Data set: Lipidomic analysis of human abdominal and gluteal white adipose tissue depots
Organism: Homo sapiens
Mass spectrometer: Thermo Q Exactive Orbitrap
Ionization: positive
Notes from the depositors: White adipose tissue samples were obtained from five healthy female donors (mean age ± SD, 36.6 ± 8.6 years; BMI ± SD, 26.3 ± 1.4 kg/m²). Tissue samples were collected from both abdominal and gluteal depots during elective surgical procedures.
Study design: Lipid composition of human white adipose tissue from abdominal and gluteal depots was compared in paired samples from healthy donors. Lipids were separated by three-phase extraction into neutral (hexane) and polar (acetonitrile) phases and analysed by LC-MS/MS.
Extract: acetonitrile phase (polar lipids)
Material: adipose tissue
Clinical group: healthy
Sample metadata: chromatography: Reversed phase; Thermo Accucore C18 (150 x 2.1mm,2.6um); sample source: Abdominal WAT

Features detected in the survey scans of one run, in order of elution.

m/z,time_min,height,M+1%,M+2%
549.382,33.55,1.9e4,-,-
546.866,33.59,2.7e4,-,-
573.902,33.59,2.2e4,-,-
275.278,33.59,2.1e4,-,-
696.727,33.59,2.0e4,-,-
464.875,33.64,7.3e4,-,-
292.943,33.64,4.0e4,-,-
348.933,33.64,3.5e4,-,-
752.742,33.64,2.4e4,-,-
527.870,33.64,2.3e4,-,-
379.938,33.64,2.2e4,-,-
519.905,33.64,2.0e4,-,-
544.770,33.64,1.7e4,-,-
412.864,33.68,5.0e4,-,-
542.824,33.68,2.1e4,-,-
283.155,33.68,1.8e4,-,-
504.392,33.68,1.7e4,-,-
696.440,33.73,2.5e4,-,-
325.918,33.73,2.3e4,-,-
437.914,33.73,2.3e4,-,-
504.819,33.73,2.2e4,-,-
436.343,33.73,2.0e4,-,-
571.787,33.73,1.9e4,-,-
639.775,33.73,1.8e4,-,-
433.898,33.77,2.2e4,-,-
445.961,33.86,2.2e4,-,-
290.270,33.86,2.0e4,-,-
273.134,33.86,1.6e4,-,-
360.239,33.86,1.5e4,-,-
385.904,33.91,3.6e4,-,-
470.823,33.91,2.0e4,-,-
344.280,33.91,2.0e4,-,-
306.873,33.91,1.9e4,-,-
360.151,33.95,2.2e4,-,-
292.986,33.95,2.2e4,-,-
610.811,34.00,3.3e4,-,-
678.798,34.00,2.7e4,-,-
359.953,34.05,2.2e4,-,-
314.197,34.05,1.8e4,-,-
531.410,34.05,1.7e4,-,-
